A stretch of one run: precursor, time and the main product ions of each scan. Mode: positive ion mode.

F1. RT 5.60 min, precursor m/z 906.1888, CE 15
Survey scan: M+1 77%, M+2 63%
        No. mass/charge    Height %
===================================
          1    355.0417         100
          2    340.9908          86
          3    429.0524          81
          4    906.1860          81
          5    221.0671          63
          6    207.0163          46
          7    341.9919          39
          8    147.0550          37
          9    266.9759          32
         10    281.0329          31
         11    281.0239          26
         12    356.0391          24
         13    430.0490          21
         14    326.9373          20
         15    832.1798          17
         16    208.0177          17
         17    246.0879          16
         18    430.0598          15

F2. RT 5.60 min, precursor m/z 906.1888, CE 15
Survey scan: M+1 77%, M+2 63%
        No. mass/charge    Height %
===================================
          1    355.0437         100
          2    281.0301          74
          3    340.9912          73
          4    429.0555          65
          5    221.0674          56
          6    266.9785          44
          7    430.0543          44
          8    356.0407          40
          9    431.0530          33
         10    207.0162          30
         11    267.9775          30
         12    357.0430          25
         13    906.1857          23
         14    208.0158          20
         15    270.7296          20
         16    342.9893          20
         17    621.4719          12
         18    341.9942          11

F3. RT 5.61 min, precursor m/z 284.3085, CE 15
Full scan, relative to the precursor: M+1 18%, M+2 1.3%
        No. mass/charge    Height %
===================================
          1    284.3098         100
          2     62.9624          17
          3    266.1013          16
          4    106.8819          14
          5    248.0534          14
          6     98.0751          14
          7    132.8874          12
          8    211.2642          11
          9    257.1288          10
         10    181.0403          10
         11    218.0185           9
         12    243.0723           9
         13     67.0697           8
         14    235.1919           8
         15    159.0883           7
         16     79.0490           7
         17    175.8428           7
         18     68.0300           6

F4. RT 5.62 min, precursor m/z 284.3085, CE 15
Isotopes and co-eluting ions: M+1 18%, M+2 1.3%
        No. mass/charge    Height %
===================================
          1    284.3121         100
          2    249.9692          29
          3     93.0627          27
          4    242.9061          20
          5    166.8934          17
          6    179.9497          16
          7    253.0483          15
          8    187.0680          14
          9    161.1995          13
         10     83.0547          12
         11    151.1108          11
         12    137.0847          10
         13    121.9522           9
         14    108.0578           9
         15    155.9995           9
         16    200.1049           9
         17    277.8459           8
         18    181.0468           7

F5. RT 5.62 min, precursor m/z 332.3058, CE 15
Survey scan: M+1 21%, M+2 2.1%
        No. mass/charge    Height %
===================================
          1    332.3051         100
          2    240.2502          51
          3     91.0475          23
          4    241.2538           9

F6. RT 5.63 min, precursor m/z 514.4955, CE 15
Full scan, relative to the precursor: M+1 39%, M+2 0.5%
        No. mass/charge    Height %
===================================
          1    514.4943         100
          2    422.4385          52
          3    240.2505          29
          4    423.4413          27
          5    254.2721           5
          6    226.2369           4
          7    241.2525           4
          8    454.7903           3
          9    240.8262           3
         10    291.2723           3
         11    503.9677           3
         12    442.2850           3
         13    394.4107           2
         14    424.2487           2

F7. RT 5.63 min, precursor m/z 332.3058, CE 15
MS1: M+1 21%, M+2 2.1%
        No. mass/charge    Height %
===================================
          1    332.3057         100
          2    240.2500          54
          3     91.0475          21
          4    241.2537           7

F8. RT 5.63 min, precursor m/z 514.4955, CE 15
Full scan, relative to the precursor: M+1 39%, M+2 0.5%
        No. mass/charge    Height %
===================================
          1    514.4941         100
          2    422.4403          52
          3    240.2516          15
          4    423.4407           7
          5    423.4307           6
          6    189.1243           3
          7    347.1319           3
          8    309.6966           2
          9    174.0569           2
         10    348.1262           2
         11    499.1357           2
         12    321.2146           2

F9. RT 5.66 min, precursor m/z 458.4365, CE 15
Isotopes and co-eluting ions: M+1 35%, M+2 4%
        No. mass/charge    Height %
===================================
          1    458.4358         100
          2    366.3809          94
          3    212.2243          38
          4    366.3881          37
          5    367.3881          24
          6    213.2215          23
          7    367.3777           7
          8    198.2059           6
          9    357.0746           5
         10    272.0973           5
         11     96.1218           5
         12    367.0616           4
         13     91.1035           4
         14    442.1179           4
         15    228.0839           4
         16    364.2857           4

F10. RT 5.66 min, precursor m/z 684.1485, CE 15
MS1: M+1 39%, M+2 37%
        No. mass/charge    Height %
===================================
          1    340.9904         100
          2    429.0558          31
          3    355.0430          28
          4    221.0683          28
          5    266.9795          25
          6    207.0162          21
          7    341.9916          19
          8    324.9645          14
          9    357.0400          13
         10    684.1475          11
         11    281.0289          10
         12    342.9926           9
         13    147.0535           9
         14    430.0521           8
         15    324.9570           8
         16    252.1342           7
         17    149.0761           7
         18    401.9576           7

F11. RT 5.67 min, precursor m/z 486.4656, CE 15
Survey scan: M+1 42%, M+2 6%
        No. mass/charge    Height %
===================================
          1    486.4648         100
          2    394.4112          41
          3    240.2510          16
          4    400.9571           8
          5    395.4052           8
          6    212.2190           6
          7    247.0231           5
          8    166.0652           5
          9    371.1307           4
         10    193.9056           4
         11    395.4179           4
         12    213.2301           4
         13     94.0570           4
         14    318.2866           3
         15    394.9759           3
         16    213.2240           3
         17    375.2231           2
         18    379.7397           2

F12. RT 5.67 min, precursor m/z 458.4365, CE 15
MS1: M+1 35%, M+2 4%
        No. mass/charge    Height %
===================================
          1    458.4373         100
          2    366.3841          58
          3    212.2189          26
          4    366.3749          24
          5    367.3850          22
          6    159.1019           6
          7     91.0467           5
          8    175.0993           5
          9    363.0547           4
         10    351.0266           4
         11    445.3101           4
         12    198.2040           4
         13    455.2259           4
         14    213.2239           4
         15    222.2530           3
         16    236.1487           3
         17    447.0551           3
         18    174.0788           3

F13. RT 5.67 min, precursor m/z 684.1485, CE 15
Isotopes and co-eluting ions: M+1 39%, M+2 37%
        No. mass/charge    Height %
===================================
          1    340.9923         100
          2    355.0421          42
          3    207.0143          37
          4    221.0640          37
          5    431.0526          35
          6    429.0541          32
          7    342.9902          31
          8    341.9978          31
          9    400.9495          29
         10    281.0283          20
         11    222.0690          20
         12    266.9781          20
         13    208.0179          20
         14    684.1433          19
         15    356.0486          18
         16    429.0424          16
         17    147.0544          14
         18    430.0630          14

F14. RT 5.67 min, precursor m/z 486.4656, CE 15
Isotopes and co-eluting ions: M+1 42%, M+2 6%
        No. mass/charge    Height %
===================================
          1    486.4656         100
          2    394.4133          46
          3    240.2472          22
          4    394.4031          14
          5    395.4100          12
          6    247.0293          11
          7    247.0180           8
          8    212.2189           6
          9    307.9529           6
         10    345.2297           6
         11    358.8273           6
         12    269.0315           5
         13     80.9425           5
         14    198.2096           5
         15    150.0759           5
         16    140.0976           5
         17    171.1385           4
         18    199.0839           4

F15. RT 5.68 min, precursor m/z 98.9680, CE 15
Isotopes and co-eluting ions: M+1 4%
        No. mass/charge    Height %
===================================
          1     74.9049         100
          2     59.9370          65
          3     55.9010          56
          4     65.0271          55
          5     93.0651          49
          6     89.9637          42
          7     53.0555          37
          8     80.8907          35

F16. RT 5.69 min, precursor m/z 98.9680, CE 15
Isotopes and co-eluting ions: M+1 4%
        No. mass/charge    Height %
===================================
          1     76.7988         100
          2     75.7869          81

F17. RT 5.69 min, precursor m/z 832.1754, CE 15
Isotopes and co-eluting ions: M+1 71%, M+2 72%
        No. mass/charge    Height %
===================================
          1    355.0427         100
          2    281.0291          52
          3    221.0682          37
          4    340.9904          30
          5    266.9779          24
          6    282.0278          21
          7    356.0426          17
          8    357.0377          13
          9    147.0544          12
         10    223.0624          11
         11    832.1826           9
         12    832.1679           9
         13    429.0542           8
         14    357.0494           8
         15    283.0260           7
         16    222.0662           7
         17    415.0070           6
         18    207.0131           6

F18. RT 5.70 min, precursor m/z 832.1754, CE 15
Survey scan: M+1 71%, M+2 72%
        No. mass/charge    Height %
===================================
          1    355.0420         100
          2    281.0302          97
          3    832.1682          55
          4    221.0665          46
          5    356.0407          44
          6    266.9760          38
          7    357.0430          33
          8    340.9932          32
          9    326.9417          20
         10    207.0157          18
         11    341.9897          17
         12    147.0529          16
         13    577.0749          16
         14    283.0286          14
         15    341.9966          13
         16    414.9995          13
         17    342.9948          12
         18    416.0013          12

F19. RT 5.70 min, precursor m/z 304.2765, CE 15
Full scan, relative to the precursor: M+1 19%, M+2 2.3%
        No. mass/charge    Height %
===================================
          1    304.2763         100
          2    212.2211          44
          3     91.0478          25
          4    213.2248          11
          5     91.0710           3
          6    145.0531           2
          7    165.1018           2

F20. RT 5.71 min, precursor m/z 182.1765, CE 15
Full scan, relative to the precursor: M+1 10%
        No. mass/charge    Height %
===================================
          1     98.9674         100
          2    164.0791         100
          3    108.8898          95
          4    182.1750          95
          5     69.0639          85
          6    168.0658          82
          7    159.0359          77
          8    109.0549          69
          9     85.9476          69
         10     96.8866          51
         11    168.0434          49
         12    110.0755          46
         13    137.0950          46

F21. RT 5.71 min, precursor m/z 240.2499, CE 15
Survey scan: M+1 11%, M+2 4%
        No. mass/charge    Height %
===================================
          1    240.2520         100
          2    124.0885          32
          3    107.0404          25
          4    152.0962          20
          5    196.1825          20
          6    140.9576          12
          7    160.0463          12
          8    225.0772          12
          9     95.0555          11
         10    121.0791          11
         11    144.0441          10
         12    208.9704           8

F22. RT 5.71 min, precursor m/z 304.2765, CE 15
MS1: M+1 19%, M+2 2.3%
        No. mass/charge    Height %
===================================
          1    304.2760         100
          2    212.2212          75
          3     91.0480          42
          4    213.2259          12
          5     92.0505           5

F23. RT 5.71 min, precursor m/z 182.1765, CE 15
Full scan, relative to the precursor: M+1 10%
        No. mass/charge    Height %
===================================
          1    182.1783         100
          2    124.0369          18
          3     96.0597          17
          4    166.0968          12
          5    106.0577           9
          6    123.0825           8
          7     99.0569           8
          8    122.0623           7

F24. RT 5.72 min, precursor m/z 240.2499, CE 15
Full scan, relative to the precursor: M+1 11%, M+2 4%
        No. mass/charge    Height %
===================================
          1    240.2478         100
          2    107.0789          15
          3    181.1653          14
          4    140.9544          14
          5    158.9698          13
          6     81.0376           9
          7    163.0658           9
          8    213.1280           8
          9    107.0761           8
         10    105.0629           7
         11    154.1514           6
         12    181.0880           6
         13    135.0686           6
         14    222.1505           6
         15    141.9624           5
         16    199.0814           5
         17    178.0835           5
         18    195.0744           5

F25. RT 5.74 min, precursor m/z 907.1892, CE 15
        No. mass/charge    Height %
===================================
          1    221.0671         100
          2    355.0405          98
          3    281.0282          87
          4    429.0541          82
          5    340.9899          80
          6    907.1918          64
          7    356.0458          55
          8    430.0569          46
          9    266.9757          43
         10    282.0311          37
         11    207.0172          35
         12    341.9926          31
         13    342.9888          28
         14    340.9959          26
         15    357.0364          21
         16    222.0696          19
         17    147.0545          19
         18    283.0258          18

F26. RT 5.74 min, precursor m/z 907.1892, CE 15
        No. mass/charge    Height %
===================================
          1    340.9925         100
          2    355.0438          89
          3    430.0550          56
          4    221.0693          55
          5    429.0557          54
          6    281.0277          43
          7    266.9776          41
          8    356.0393          40
          9    207.0176          35
         10    907.1845          31
         11    357.0416          28
         12    222.0674          26
         13    267.9810          20
         14    341.9882          19
         15    281.0346          17
         16    412.7540          17
         17    324.9614          15
         18    299.0396          14

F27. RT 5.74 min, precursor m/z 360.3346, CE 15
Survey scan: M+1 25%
        No. mass/charge    Height %
===================================
          1    360.3356         100
          2    268.2783          51
          3     91.0472          23
          4    269.2836          12
          5    205.8721           2
          6    334.7011           2
          7    272.1984           2

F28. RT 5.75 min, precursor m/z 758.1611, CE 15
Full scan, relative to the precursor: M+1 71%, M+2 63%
        No. mass/charge    Height %
===================================
          1    281.0286         100
          2    340.9924          46
          3    221.0687          38
          4    283.0258          24
          5    147.0540          20
          6    282.0299          20
          7    222.0667          19
          8    355.0408          16
          9    758.1514          13
         10    429.0533          12
         11    758.1653          11
         12    503.0671          11
         13     73.0428          11
         14    207.0138          10
         15    326.9380           9
         16    416.0067           9
         17    416.9916           9
         18    358.0499           8

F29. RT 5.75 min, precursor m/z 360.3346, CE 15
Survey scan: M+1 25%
        No. mass/charge    Height %
===================================
          1    360.3347         100
          2    268.2780          43
          3     91.0480          12
          4    269.2824          10
          5     92.0510           2
          6     65.0337           2

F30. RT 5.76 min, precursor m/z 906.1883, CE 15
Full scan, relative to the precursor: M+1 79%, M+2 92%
        No. mass/charge    Height %
===================================
          1    355.0409         100
          2    340.9896          96
          3    429.0561          85
          4    281.0297          75
          5    430.0534          70
          6    221.0659          54
          7    356.0469          44
          8    431.0515          42
          9    429.0485          41
         10    266.9779          40
         11    906.1814          35
         12    207.0156          28
         13    356.0395          23
         14    341.9980          22
         15    223.0648          19
         16    147.0544          17
         17    341.9875          17
         18     73.0416          17

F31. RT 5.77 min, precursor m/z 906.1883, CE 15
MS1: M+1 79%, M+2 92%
        No. mass/charge    Height %
===================================
          1    355.0419         100
          2    340.9911          89
          3    221.0665          79
          4    429.0547          65
          5    281.0289          64
          6    906.1945          41
          7    207.0165          28
          8    430.0551          24
          9    266.9782          22
         10    147.0557          20
         11    400.9521          16
         12    341.9922          16
         13    356.0385          15
         14    222.0674          14
         15     73.0405          14
         16    356.0469          13
         17    415.0021          12
         18    207.0251          11

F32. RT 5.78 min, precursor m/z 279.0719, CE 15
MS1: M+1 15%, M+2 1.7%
        No. mass/charge    Height %
===================================
          1    201.0307         100
          2    279.0711          50
          3    202.0343          20
          4    259.2252          12
          5    189.0798           8
          6     78.1028           8
          7    128.0509           8
          8    162.1211           7
          9     76.0245           7
         10    220.0382           7
         11    202.0636           6
         12    175.8723           6
         13    263.1584           6
         14     74.9828           6
         15    127.0475           6
         16    161.0781           5
         17    216.1409           5
         18    147.0242           5

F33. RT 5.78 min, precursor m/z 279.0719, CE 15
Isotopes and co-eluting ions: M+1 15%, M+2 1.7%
        No. mass/charge    Height %
===================================
          1    201.0301         100
          2    279.0715          44
          3    173.0378          15
          4    129.0588          12
          5    160.0646           9
          6    241.0943           9
          7    158.0751           8
          8    202.0340           7
          9    263.1104           7
         10    171.0222           6
         11    170.0123           6
         12     78.9782           5
         13    265.0853           5
         14    184.9513           4

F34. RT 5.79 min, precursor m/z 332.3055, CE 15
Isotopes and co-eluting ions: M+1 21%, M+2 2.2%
        No. mass/charge    Height %
===================================
          1    332.3056         100
          2    240.2503          51
          3     91.0478          20
          4    241.2525          11
          5     92.0509           3

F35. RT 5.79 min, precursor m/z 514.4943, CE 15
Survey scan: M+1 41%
        No. mass/charge    Height %
===================================
          1    514.4921         100
          2    422.4411          25
          3    240.2515          16
          4    423.4372          12
          5    422.4283           6
          6    241.2497           6
          7    357.1241           4
          8    347.1309           3
          9    423.4522           3
         10    426.7090           3
         11    226.2371           2
         12    254.0796           2
         13    352.1768           2
         14    232.0853           2
         15    212.2224           2
         16    242.8656           2
         17    422.8074           2
         18    455.3119           2

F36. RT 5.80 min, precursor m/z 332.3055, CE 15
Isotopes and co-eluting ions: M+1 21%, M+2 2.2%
        No. mass/charge    Height %
===================================
          1    332.3057         100
          2    240.2505          54
          3     91.0473          21
          4    241.2537          10

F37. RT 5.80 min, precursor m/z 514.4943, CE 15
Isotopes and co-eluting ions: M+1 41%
        No. mass/charge    Height %
===================================
          1    514.4942         100
          2    422.4400          45
          3    240.2490          36
          4    423.4377          11
          5     91.0481           6
          6    241.2563           6
          7    386.1906           5
          8     95.0778           4
          9    423.4473           4
         10    212.2246           3
         11    255.0775           3
         12    423.2094           3
         13     58.0602           3
         14    227.2402           3
         15    374.2836           3
         16    426.1595           2
         17    282.2949           2
         18    345.9621           2

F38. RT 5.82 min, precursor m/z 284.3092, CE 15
        No. mass/charge    Height %
===================================
          1    284.3089         100
          2    166.1086          13
          3    270.0591          10
          4    166.0756           9
          5    169.1709           9
          6     86.8978           9
          7     89.9189           9
          8    180.1089           9
          9    146.0602           8
         10    228.8605           8
         11    257.0131           8
         12    133.0511           8
         13    204.0513           8
         14    234.0657           8
         15    176.1971           8
         16    134.0561           7
         17     73.9233           7
         18    217.1672           7

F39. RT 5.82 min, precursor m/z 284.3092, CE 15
        No. mass/charge    Height %
===================================
          1    284.3078         100
          2    267.9794          16
          3    110.0652          12
          4    165.0534          10
          5     92.8861           9
          6    256.0363           8
          7    218.1232           7
          8    158.0592           6
          9    210.0443           6
         10    226.1950           6
         11    147.0780           6
         12    224.9362           6
         13    278.1724           6
         14    151.0482           5
         15    178.0266           5
         16    169.0163           5
         17    149.1756           4
         18    202.0828           4

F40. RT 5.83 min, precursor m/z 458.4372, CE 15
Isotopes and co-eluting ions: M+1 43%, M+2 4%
        No. mass/charge    Height %
===================================
          1    366.3823         100
          2    458.4376          88
          3    212.2228          53
          4    367.3831          41
          5    213.2251          12
          6    325.1742          10
          7    429.0609           7
          8    158.1597           7
          9    424.0057           6
         10    159.1076           5
         11    283.0797           5
         12    139.8326           5
         13     91.0480           5
         14    219.0943           5
         15    259.0969           5
         16    316.9894           4
         17    330.2451           4
         18     58.0588           4

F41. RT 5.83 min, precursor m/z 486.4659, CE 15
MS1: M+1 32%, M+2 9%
        No. mass/charge    Height %
===================================
          1    486.4662         100
          2    394.4106          71
          3    240.2502          14
          4    395.4101          12
          5    219.0047          11
          6    212.2260           8
          7    448.7982           8
          8     83.0389           7
          9     98.0539           7
         10    260.1098           7
         11    371.2963           7
         12    389.3062           6
         13    136.1014           6
         14    213.2222           6
         15    423.2139           5
         16    202.0947           5
         17    284.7956           5
         18    331.8954           5

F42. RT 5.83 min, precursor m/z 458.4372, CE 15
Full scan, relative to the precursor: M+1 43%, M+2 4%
        No. mass/charge    Height %
===================================
          1    458.4376         100
          2    366.3822          46
          3    367.3844          23
          4    212.2220          20
          5     91.0468           5
          6    349.1334           4
          7    198.2113           4
          8    443.3163           4
          9    334.9447           3
         10    351.1523           3
         11    263.9806           2
         12    410.4915           2
         13    178.0442           2
         14    129.0583           2
         15    213.2206           2
         16    377.8224           2
         17    406.1906           2
         18    286.0932           2

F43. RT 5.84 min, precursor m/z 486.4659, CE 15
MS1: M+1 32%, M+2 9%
        No. mass/charge    Height %
===================================
          1    486.4663         100
          2    394.4095          48
          3    240.2515          28
          4    212.2180          16
          5    395.4110           8
          6    395.4181           7
          7    241.2539           5
          8    139.0674           5
          9    339.6998           5
         10    212.2257           5
         11    198.2068           4
         12    400.0721           4
         13    439.3914           4
         14    419.7787           4
         15     92.0478           3
         16    440.0023           3
         17    304.9844           3
         18    396.4082           3

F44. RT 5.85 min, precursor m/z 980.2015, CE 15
        No. mass/charge    Height %
===================================
          1    281.0297         100
          2    355.0431          69
          3    340.9910          65
          4    503.0661          49
          5    207.0181          41
          6    980.2009          35
          7    429.0569          32
          8    430.0576          27
          9    282.0273          26
         10    415.0055          26
         11    221.0701          21
         12    429.0475          20
         13     73.0419          19
         14    342.9864          19
         15    266.9781          17
         16    908.4947          17
         17    147.0527          16
         18    326.9401          15

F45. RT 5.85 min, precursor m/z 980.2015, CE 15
        No. mass/charge    Height %
===================================
          1    281.0302         100
          2    221.0682          53
          3    429.0565          52
          4    355.0399          48
          5    340.9951          47
          6    980.2014          41
          7    340.9887          36
          8    326.9401          27
          9    503.0727          25
         10    282.0287          23
         11    283.0221          21
         12    207.0143          20
         13    266.9776          16
         14    430.0589          16
         15    415.0020          15
         16    207.0201          14
         17    147.0542          13
         18    429.0644          13

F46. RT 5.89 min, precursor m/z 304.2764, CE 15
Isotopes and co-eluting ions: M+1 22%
        No. mass/charge    Height %
===================================
          1    304.2773         100
          2    212.2207          78
          3     91.0475          45
          4    213.2249          15
          5     92.0518           5
          6    142.0784           4

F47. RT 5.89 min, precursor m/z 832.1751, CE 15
        No. mass/charge    Height %
===================================
          1    355.0410         100
          2    281.0281          76
          3    266.9782          50
          4    356.0436          39
          5    221.0677          35
          6    207.0148          22
          7    832.1802          22
          8    340.9933          20
          9    147.0534          15
         10    282.0282          15
         11    415.0068          14
         12    221.0628          12
         13    430.0573          12
         14    357.0410          11
         15     73.0409           9
         16    295.0812           8
         17    400.9507           7
         18    401.9506           6

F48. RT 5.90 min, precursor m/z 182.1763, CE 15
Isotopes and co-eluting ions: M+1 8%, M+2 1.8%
        No. mass/charge    Height %
===================================
          1    100.1068         100
          2    182.1747          94
          3    100.1030          78
          4    137.0976          63
          5    151.0449          55
          6    132.9969          52
          7    126.0809          40
          8     99.9361          32
          9    140.0608          31
         10     94.0611          26
         11     98.9667          26

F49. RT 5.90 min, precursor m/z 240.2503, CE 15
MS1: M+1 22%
        No. mass/charge    Height %
===================================
          1    240.2515         100
          2    135.0722          48
          3     78.0272          45
          4    204.8291          43
          5    183.1634          40
          6    133.0690          35
          7    108.0602          34
          8    157.1673          34
          9    107.0549          26
         10    158.9671          22
         11    225.0608          21
         12    226.1501          21
         13     62.0501          21
         14    150.0922          18
         15    201.0335          18
         16    181.9575          16
         17    195.1585          16
         18    200.9684          15

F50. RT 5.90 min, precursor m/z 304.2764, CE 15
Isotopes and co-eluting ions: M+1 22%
        No. mass/charge    Height %
===================================
          1    304.2773         100
          2    212.2210          57
          3     91.0475          36
          4    213.2224           7
          5     92.0508           3

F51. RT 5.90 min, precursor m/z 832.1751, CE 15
        No. mass/charge    Height %
===================================
          1    355.0406         100
          2    281.0279          93
          3    221.0673          87
          4    832.1788          84
          5    266.9800          77
          6    340.9929          71
          7    282.0314          66
          8    356.0441          57
          9    355.0483          55
         10    147.0529          36
         11    415.0040          35
         12    429.0532          34
         13    222.0674          27
         14    207.0204          21
         15    223.0640          19
         16    357.0457          18
         17    416.0019          18
         18    503.0671          17

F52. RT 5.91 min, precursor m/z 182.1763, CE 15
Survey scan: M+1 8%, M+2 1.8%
        No. mass/charge    Height %
===================================
          1    100.1029         100
          2    116.9797          95
          3     98.0526          54
          4    165.0899          51
          5    102.9589          40
          6    107.0549          40
          7    152.0481          40
          8     97.0665          37
          9     99.9702          30
         10    138.0822          26

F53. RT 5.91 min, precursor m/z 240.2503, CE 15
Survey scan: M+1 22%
        No. mass/charge    Height %
===================================
          1    240.2519         100
          2    140.1330          20
          3    149.0984          19
          4    132.0704          18
          5    202.0822          16
          6     95.0792          15
          7    185.0954          15
          8    198.0435          15
          9    163.0613          14
         10     95.0427          13
         11    158.9643          13
         12    181.0703          13
         13    153.0707          12
         14    145.0644          11
         15    135.0683          10
         16    206.0860           8
         17    107.0761           8
         18    146.0488           8

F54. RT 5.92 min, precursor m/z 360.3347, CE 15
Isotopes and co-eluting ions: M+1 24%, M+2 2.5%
        No. mass/charge    Height %
===================================
          1    360.3343         100
          2    268.2785          55
          3     91.0480          17
          4    269.2802          13
          5    270.2867           2

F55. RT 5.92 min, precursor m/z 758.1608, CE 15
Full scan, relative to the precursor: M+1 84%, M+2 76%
        No. mass/charge    Height %
===================================
          1    281.0287         100
          2    340.9918          43
          3    147.0538          29
          4    758.1639          28
          5    415.0058          27
          6    221.0648          24
          7    283.0264          22
          8    207.0156          21
          9    326.9399          21
         10    429.0589          19
         11     73.0411          17
         12    282.0317          17
         13    341.9910          16
         14    503.0679          15
         15    223.0642          10
         16    416.0033           9
         17    222.0708           9
         18    504.0643           9

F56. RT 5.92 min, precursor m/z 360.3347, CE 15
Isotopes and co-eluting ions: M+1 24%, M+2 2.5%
        No. mass/charge    Height %
===================================
          1    360.3351         100
          2    268.2784          50
          3     91.0472          14
          4    269.2839          11
          5    270.2885           2

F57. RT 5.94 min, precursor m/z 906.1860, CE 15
        No. mass/charge    Height %
===================================
          1    355.0415         100
          2    429.0556          94
          3    340.9903          90
          4    281.0307          70
          5    906.1917          55
          6    221.0687          53
          7    207.0173          40
          8    356.0452          25
          9    221.0626          25
         10    147.0538          23
         11    281.0226          19
         12    266.9823          18
         13    326.9417          16
         14    415.0075          15
         15    222.0677          14
         16    357.0353          14
         17    430.0495          14
         18    295.0813          13

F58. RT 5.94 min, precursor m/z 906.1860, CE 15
        No. mass/charge    Height %
===================================
          1    340.9896         100
          2    429.0542          79
          3    355.0405          68
          4    221.0666          61
          5    281.0291          55
          6    266.9787          36
          7    356.0411          27
          8    207.0152          27
          9    906.1755          25
         10    430.0563          24
         11    906.1951          23
         12    341.9906          22
         13    147.0536          21
         14    282.0272          17
         15    431.0496          15
         16    432.0507          10
         17    400.9492          10
         18    430.0472           9

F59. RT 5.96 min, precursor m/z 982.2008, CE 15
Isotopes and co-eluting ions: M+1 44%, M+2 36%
        No. mass/charge    Height %
===================================
          1    355.0415         100
          2    281.0290          93
          3    282.0320          69
          4    221.0667          54
          5    429.0561          48
          6    222.0679          46
          7    356.0420          45
          8    340.9872          38
          9    207.0180          36
         10    266.9810          35
         11    503.0681          35
         12    342.9865          31
         13    431.0505          30
         14    341.9880          30
         15    223.0667          29
         16    430.0571          28
         17    415.0063          28
         18    357.0388          27

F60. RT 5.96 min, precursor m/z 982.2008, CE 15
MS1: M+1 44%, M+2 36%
        No. mass/charge    Height %
===================================
          1    982.1937         100
          2    281.0287          98
          3    221.0652          87
          4    283.0244          73
          5    340.9873          61
          6    429.0581          57
          7    431.0519          53
          8    282.0329          47
          9    504.0685          41
         10    207.0194          41
         11    430.0569          39
         12    282.0239          37
         13    341.9898          36
         14    356.0450          36
         15    355.0447          34
         16    342.9868          32
         17    503.0681          30
         18    281.0345          29

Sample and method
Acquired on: Waters SYNAPT G2-S
